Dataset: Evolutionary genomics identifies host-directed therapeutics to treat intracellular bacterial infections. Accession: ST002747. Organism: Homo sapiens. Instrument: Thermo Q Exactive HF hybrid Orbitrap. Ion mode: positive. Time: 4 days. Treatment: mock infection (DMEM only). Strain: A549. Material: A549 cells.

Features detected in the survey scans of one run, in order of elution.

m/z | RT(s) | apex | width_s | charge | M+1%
1559.1025 | 352 | 3.7e6 | 5 | 1 | 65
1436.1386 | 352 | 3.3e6 | 2 | 1 | 88
850.6323 | 352 | 2.0e6 | 9 | - | -
768.1752 | 352 | 1.9e6 | 2 | - | -
826.6235 | 352 | 1.8e6 | 2 | - | -
1584.1160 | 352 | 1.3e6 | 3 | 1 | 150
1581.1695 | 353 | 7.4e6 | 5 | - | -
301.7983 | 353 | 3.4e6 | 3 | - | -
657.5821 | 353 | 2.5e6 | 6 | - | -
869.6748 | 353 | 2.4e6 | 4 | - | -
855.6590 | 353 | 2.1e6 | 5 | 1 | 77
764.5594 | 353 | 2.1e6 | 9 | 1 | 70
1531.1861 | 354 | 1.0e7 | 3 | - | -
1558.0994 | 354 | 2.6e6 | 5 | - | -
1462.1516 | 354 | 6.8e6 | 3 | 1 | 76
772.5703 | 354 | 3.0e6 | 5 | - | -
768.9429 | 354 | 2.2e6 | 4 | - | -
1520.1015 | 354 | 2.2e6 | 8 | - | -
1556.1967 | 354 | 9.9e6 | 6 | - | -
846.6366 | 354 | 2.3e6 | 4 | - | -
1466.9092 | 354 | 1.3e6 | 3 | - | -
1497.1110 | 354 | 1.2e6 | 3 | - | -
1541.2090 | 355 | 9.8e6 | 8 | - | -
1540.1864 | 355 | 9.1e6 | 3 | - | -
603.5351 | 355 | 6.9e6 | 6 | 1 | 53
1564.1735 | 355 | 5.9e6 | 4 | 1 | 81
1566.2123 | 355 | 3.9e6 | 5 | 1 | 97
917.6112 | 355 | 2.6e6 | 5 | - | -
864.6394 | 355 | 2.2e6 | 4 | - | -
1439.1497 | 355 | 2.6e6 | 3 | - | -
1562.1307 | 355 | 2.6e6 | 4 | 1 | 100
1480.1674 | 355 | 1.6e6 | 4 | - | -
608.5254 | 356 | 3.1e6 | 5 | - | -
1508.1893 | 356 | 3.2e6 | 7 | - | -
743.4219 | 356 | 1.9e6 | 2 | - | -
1519.1944 | 357 | 5.3e6 | 5 | - | -
721.6903 | 357 | 5.0e6 | 4 | - | -
1496.1982 | 357 | 3.7e6 | 2 | - | -
744.2273 | 357 | 2.5e6 | 4 | - | -
745.7434 | 357 | 2.2e6 | 4 | - | -
638.6559 | 357 | 1.9e6 | 6 | - | -
1540.2065 | 357 | 1.0e7 | 5 | - | -
1263.8295 | 357 | 3.7e6 | 3 | 1 | 83
742.5723 | 357 | 3.0e6 | 4 | - | -
719.4769 | 357 | 2.6e6 | 4 | - | -
1568.2213 | 357 | 2.2e6 | 7 | - | -
1570.2155 | 357 | 2.1e6 | 6 | 1 | 86
744.9526 | 357 | 2.1e6 | 4 | - | -
702.5426 | 357 | 1.6e6 | 2 | - | -
777.6093 | 357 | 5.2e6 | 6 | - | -
1545.2037 | 357 | 4.5e6 | 5 | - | -
1538.1582 | 357 | 4.0e6 | 7 | - | -
1481.1703 | 357 | 2.1e6 | 5 | - | -
1438.1245 | 358 | 5.1e6 | 4 | 1 | 86
720.9344 | 358 | 3.5e6 | 3 | 1 | 52
1463.1056 | 358 | 3.3e6 | 2 | - | -
889.6513 | 358 | 2.3e6 | 6 | - | -
720.2298 | 358 | 3.3e6 | 3 | - | -
1494.0926 | 358 | 1.9e6 | 3 | - | -
715.5479 | 358 | 1.8e6 | 18 | - | -
1522.1981 | 359 | 4.1e6 | 2 | - | -
764.6148 | 359 | 2.3e6 | 5 | - | -
541.5395 | 359 | 1.9e6 | 4 | - | -
624.6416 | 359 | 1.7e6 | 5 | - | -
1507.1883 | 359 | 5.2e6 | 7 | - | -
1444.0731 | 359 | 2.3e6 | 3 | - | -
1446.1283 | 359 | 8.7e6 | 3 | 1 | 104
540.5355 | 359 | 3.2e6 | 5 | - | -
1521.1100 | 359 | 2.4e6 | 13 | - | -
1496.1244 | 360 | 5.8e6 | 4 | 1 | 133
1564.1719 | 360 | 2.7e6 | 5 | - | -
1383.0368 | 360 | 2.4e6 | 2 | 1 | 96
708.5121 | 360 | 3.9e6 | 5 | - | -
1502.0930 | 360 | 3.6e6 | 4 | 1 | 91
373.0451 | 360 | 1.6e6 | 4 | - | -
1522.1519 | 361 | 8.8e6 | 4 | 1 | 104
737.5474 | 361 | 2.0e6 | 4 | - | -
750.6153 | 361 | 8.4e6 | 6 | - | -
1470.0918 | 361 | 7.2e6 | 7 | 1 | 94
745.4295 | 361 | 4.5e6 | 2 | - | -
585.5250 | 361 | 4.0e6 | 6 | - | -
327.0782 | 361 | 3.2e6 | 3 | - | -
746.2796 | 361 | 2.8e6 | 6 | - | -
1561.2227 | 361 | 2.3e6 | 5 | - | -
767.5817 | 361 | 2.0e6 | 5 | - | -
1452.0794 | 362 | 8.5e6 | 4 | 1 | 86
1342.9271 | 362 | 8.4e6 | 4 | 1 | 87
747.7614 | 362 | 5.9e6 | 5 | 1 | 44
779.5867 | 362 | 3.2e6 | 2 | - | -
1548.2163 | 362 | 3.0e6 | 5 | - | -
1388.9918 | 362 | 2.6e6 | 2 | - | -
847.7271 | 362 | 2.6e6 | 6 | - | -
1478.0938 | 362 | 4.7e6 | 4 | 1 | 94
745.4402 | 362 | 4.0e6 | 3 | - | -
373.2963 | 362 | 1.9e6 | 3 | - | -
746.2475 | 362 | 5.8e6 | 6 | - | -
746.9940 | 362 | 4.8e6 | 4 | 1 | 57
747.2416 | 362 | 3.5e6 | 4 | - | -
800.5731 | 362 | 1.8e6 | 2 | - | -
373.0569 | 362 | 1.5e6 | 3 | - | -
746.9541 | 363 | 4.4e6 | 2 | - | -
736.5447 | 363 | 3.8e6 | 5 | - | -
1435.0648 | 363 | 2.3e6 | 4 | 1 | 110
586.5292 | 363 | 2.3e6 | 4 | - | -
803.6257 | 363 | 2.2e6 | 9 | - | -
1565.1697 | 363 | 2.2e6 | 4 | - | -
770.6488 | 363 | 2.1e6 | 3 | - | -
486.2987 | 363 | 1.7e6 | 5 | - | -
740.9048 | 363 | 1.6e6 | 3 | - | -
827.6679 | 363 | 4.0e6 | 6 | - | -
740.9412 | 363 | 2.6e6 | 5 | - | -
1527.1620 | 364 | 2.3e6 | 5 | - | -
833.7099 | 364 | 1.7e6 | 3 | - | -
1536.1588 | 364 | 1.3e6 | 2 | - | -
1505.1112 | 364 | 1.4e6 | 5 | - | -
828.6671 | 364 | 2.7e6 | 4 | - | -
301.7977 | 365 | 4.6e6 | 5 | - | -
1531.2220 | 365 | 2.0e6 | 6 | - | -
821.5883 | 365 | 1.9e6 | 6 | - | -
782.5694 | 365 | 5.7e6 | 5 | 1 | 44
768.5884 | 365 | 5.4e6 | 9 | - | -
714.5435 | 365 | 3.2e6 | 15 | - | -
934.6394 | 365 | 2.6e6 | 4 | 1 | 49
1549.1755 | 365 | 2.3e6 | 4 | - | -
1529.1855 | 365 | 2.1e6 | 5 | - | -
773.8424 | 365 | 2.1e6 | 4 | - | -
771.3884 | 365 | 1.5e6 | 5 | - | -
1572.2366 | 366 | 3.9e6 | 5 | 1 | 72
706.5377 | 366 | 2.4e6 | 4 | - | -
735.5736 | 366 | 1.5e6 | 8 | - | -
676.5280 | 366 | 6.2e6 | 4 | 1 | 45
540.5358 | 366 | 2.7e6 | 5 | - | -
773.0191 | 366 | 2.6e6 | 4 | - | -
830.5903 | 366 | 1.9e6 | 4 | - | -
1592.2228 | 366 | 1.5e6 | 4 | 1 | 105
829.6709 | 366 | 1.1e6 | 4 | - | -
766.6593 | 366 | 9.6e5 | 2 | - | -
810.6375 | 366 | 9.4e6 | 5 | 1 | 49
780.5835 | 366 | 3.1e6 | 11 | - | -
818.6049 | 366 | 1.5e6 | 2 | - | -
773.2250 | 366 | 1.2e6 | 2 | - | -
766.6206 | 366 | 1.1e6 | 4 | - | -
777.5847 | 366 | 1.1e6 | 4 | - | -
1566.2102 | 367 | 2.8e6 | 2 | 1 | 112
773.0005 | 367 | 2.5e6 | 3 | - | -
1556.2284 | 367 | 2.2e6 | 4 | 1 | 77
1528.1846 | 367 | 2.1e6 | 7 | - | -
1504.1960 | 367 | 1.5e6 | 6 | 1 | 94
391.2846 | 367 | 9.1e5 | 5 | - | -
820.5839 | 367 | 2.5e6 | 9 | - | -
914.6642 | 367 | 2.4e6 | 5 | 1 | 62
828.6373 | 368 | 2.3e6 | 7 | - | -
724.5268 | 368 | 1.9e6 | 6 | 1 | 56
1503.1703 | 368 | 1.6e6 | 9 | - | -
830.6761 | 368 | 2.7e6 | 7 | 1 | 57
1530.2151 | 368 | 2.2e6 | 8 | - | -
1507.2190 | 368 | 1.8e6 | 5 | - | -
776.5812 | 368 | 1.7e6 | 3 | - | -
609.5286 | 368 | 1.5e6 | 7 | - | -
719.5775 | 368 | 1.5e6 | 10 | - | -
521.5128 | 368 | 1.1e6 | 2 | - | -
1132.7711 | 368 | 8.1e5 | 3 | - | -
1448.1452 | 368 | 8.3e6 | 5 | 1 | 106
1571.2458 | 368 | 3.0e6 | 5 | - | -
1584.2314 | 369 | 7.1e6 | 5 | 1 | 107
364.2611 | 369 | 1.7e6 | 6 | - | -
1554.2063 | 369 | 1.6e6 | 4 | 1 | 93
1492.1050 | 369 | 1.3e6 | 2 | - | -
781.5918 | 369 | 1.1e6 | 5 | - | -
737.6168 | 369 | 1.0e6 | 5 | - | -
266.2843 | 369 | 7.9e5 | 2 | - | -
658.5413 | 369 | 7.8e6 | 4 | 1 | 50
561.5246 | 369 | 7.6e6 | 6 | 1 | 43
1506.2138 | 369 | 2.3e6 | 6 | - | -
862.6329 | 369 | 1.8e6 | 5 | - | -
940.6810 | 369 | 1.1e6 | 4 | - | -
591.5357 | 369 | 1.1e6 | 3 | - | -
1480.2042 | 369 | 1.0e6 | 4 | 1 | 143
866.6550 | 370 | 3.6e6 | 11 | - | -
339.2894 | 370 | 2.9e6 | 7 | - | -
462.2983 | 370 | 2.6e6 | 5 | - | -
804.6628 | 370 | 2.4e6 | 5 | - | -
809.6250 | 370 | 1.8e6 | 8 | - | -
1583.2087 | 370 | 1.4e6 | 6 | - | -
702.8794 | 370 | 1.2e6 | 4 | - | -
1472.1077 | 370 | 5.5e6 | 6 | - | -
1501.1740 | 370 | 5.4e6 | 11 | 1 | 50
1434.0924 | 370 | 2.6e6 | 4 | 1 | 83
480.3089 | 370 | 2.6e6 | 5 | - | -
1484.1129 | 370 | 2.5e6 | 5 | - | -
803.6630 | 370 | 2.3e6 | 5 | - | -
1487.1753 | 370 | 1.8e6 | 4 | 1 | 93
1458.1142 | 370 | 1.7e6 | 7 | - | -
1493.1064 | 370 | 1.4e6 | 5 | - | -
870.6697 | 370 | 1.4e6 | 4 | - | -
854.6825 | 370 | 1.4e6 | 7 | - | -
1462.1279 | 370 | 1.1e6 | 2 | - | -
392.2919 | 370 | 9.5e5 | 3 | - | -
740.5597 | 371 | 9.6e6 | 7 | - | -
1564.1684 | 371 | 7.6e6 | 4 | 1 | 99
